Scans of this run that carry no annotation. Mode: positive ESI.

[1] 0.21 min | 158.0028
strong (>30%): 97.0076 106.9919 125.0025
medium (5-30%): 78.9971 128.9506
weak (<5%): 55.9348 146.9612

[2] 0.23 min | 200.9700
strong (>30%): 128.0192 130.0166 185.9854 186.9843 190.9886
medium (5-30%): 86.9926 100.0243 102.0219 105.0033 110.0086 118.0350 129.0202 134.9986 146.0298 162.9936 172.9776 174.9763 176.9806 177.9792 191.9891 197.9918 200.9725

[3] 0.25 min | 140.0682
strong (>30%): 58.9538 74.0966 117.9904 136.0010 140.0682
medium (5-30%): 80.9479 82.9450 99.9797 100.0243
weak (<5%): 118.0346

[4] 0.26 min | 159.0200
strong (>30%): 116.0470 117.9904 136.0010
medium (5-30%): 58.9538 64.0161 99.9798 118.9913 137.0020
weak (<5%): 98.9189 101.0597 113.0709 141.0064 159.0169

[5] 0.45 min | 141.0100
strong (>30%): 100.0243 117.9904 118.0351
medium (5-30%): 58.9538 72.9374 81.0336 82.0138 90.9477 101.0251 109.0319 113.9636 131.9743 136.0010
weak (<5%): 56.9427 118.9913 119.0359 128.0191

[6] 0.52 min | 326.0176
strong (>30%): 293.0169 303.0012
medium (5-30%): 195.0501 256.9956 259.0114 275.0066 304.0028 321.0122
weak (<5%): 85.0285 213.0616 276.0076 277.0219 294.0191 322.0127

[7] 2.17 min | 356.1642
strong (>30%): 202.0645 230.0596
medium (5-30%): 141.0481 185.0380 231.0623 356.1641
weak (<5%): 128.0402 156.0591

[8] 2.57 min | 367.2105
strong (>30%): 367.2091
medium (5-30%): 71.0859 79.0545 87.0442 93.0698 99.0804 105.0701 121.0646 149.0959 201.0907 217.1589 313.1788 331.1903
weak (<5%): 97.0649 107.0855 115.0392 131.0857 133.1009 147.0800 203.1067 215.1067 349.2010

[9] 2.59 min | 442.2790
strong (>30%): 442.2852
medium (5-30%): 58.0656 69.0703 72.0811 79.0545 86.0968 87.0438 89.0595 100.0052 105.0699 107.0858 109.0648 111.0446 121.0641 150.9186 236.1496 282.1677 339.2138 389.4085

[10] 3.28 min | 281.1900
strong (>30%): 133.1012 143.0856 197.1328 263.1793 281.1940
medium (5-30%): 67.0546 81.0701 93.0698 105.0697 107.0854 109.1013 119.0854 157.1008 161.0970 169.1011 171.1169 183.1165 189.1271 207.1166 221.1320 223.1486 225.1270

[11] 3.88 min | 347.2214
strong (>30%): 67.0545 79.0544 81.0700 91.0542 93.0699 105.0698 107.0491 107.0854 109.0647 117.0699 119.0855 121.0647 123.0804 131.0854 133.1010 135.0802 143.0852 149.0961 161.0961 347.2191
medium (5-30%): 145.1011 147.0805

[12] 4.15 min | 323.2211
strong (>30%): 67.0545 69.0338 69.0702 79.0544 81.0700 91.0541 93.0699 95.0855 105.0699 107.0854 109.0647 113.0596 119.0855 121.1012 131.0854 133.1013 135.0804 149.0961 273.1847 291.1947 305.2098 323.2197

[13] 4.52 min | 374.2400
strong (>30%): 374.2381
weak (<5%): 206.1274 357.1503

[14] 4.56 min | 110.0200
strong (>30%): 87.0040
medium (5-30%): 77.9989 88.0042 96.0093
weak (<5%): 86.0064 97.0095

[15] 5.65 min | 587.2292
strong (>30%): 587.2292
medium (5-30%): 455.2247 483.2219 484.2211 511.2131 527.2035 543.2352
weak (<5%): 62.9872 162.8856 326.8164 338.0141

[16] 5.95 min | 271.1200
strong (>30%): 55.0547 57.0704 69.0703 70.0656 71.0860 76.9543 84.0809 106.0645 124.0876 148.0867 230.1402 231.1241

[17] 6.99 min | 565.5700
strong (>30%): 282.2784 310.3100
medium (5-30%): 274.8116 281.2958 282.3064 299.3066 309.3275 327.3378 565.5676
weak (<5%): 223.1200

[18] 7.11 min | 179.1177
strong (>30%): 116.9719 139.9878
medium (5-30%): 98.9616 138.1022 139.0981 179.1159
weak (<5%): 57.9355 59.0609 121.0766 126.0668 136.0875 139.0869 148.9624 162.1029 163.0866 164.0822

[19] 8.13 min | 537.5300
strong (>30%): 281.2947 282.2780
medium (5-30%): 299.3044
weak (<5%): 282.3064 283.2827

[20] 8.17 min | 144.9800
strong (>30%): 121.9662
medium (5-30%): 59.0608 62.9295 103.9556
weak (<5%): 144.9822

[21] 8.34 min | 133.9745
strong (>30%): 84.9598 89.0020 90.0007 91.0005 99.0060
medium (5-30%): 74.9378 92.9489 98.0073 100.0058 101.0110 102.9703 113.9637 115.9641 117.9595 119.9572 121.9567
weak (<5%): 56.9652 72.9374 102.0106 120.9655 120.9808 131.9742

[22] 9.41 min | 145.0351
strong (>30%): 84.9598 122.0192
medium (5-30%): 102.9702 120.9808 121.9661
weak (<5%): 56.9652 85.9632 97.0075 99.0440 118.9675

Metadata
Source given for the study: environmental samples
Acquired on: Q Exactive
Preparation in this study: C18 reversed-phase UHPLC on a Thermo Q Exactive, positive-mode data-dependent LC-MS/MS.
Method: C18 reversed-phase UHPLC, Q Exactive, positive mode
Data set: EMP 500 Metabolomics
Accession: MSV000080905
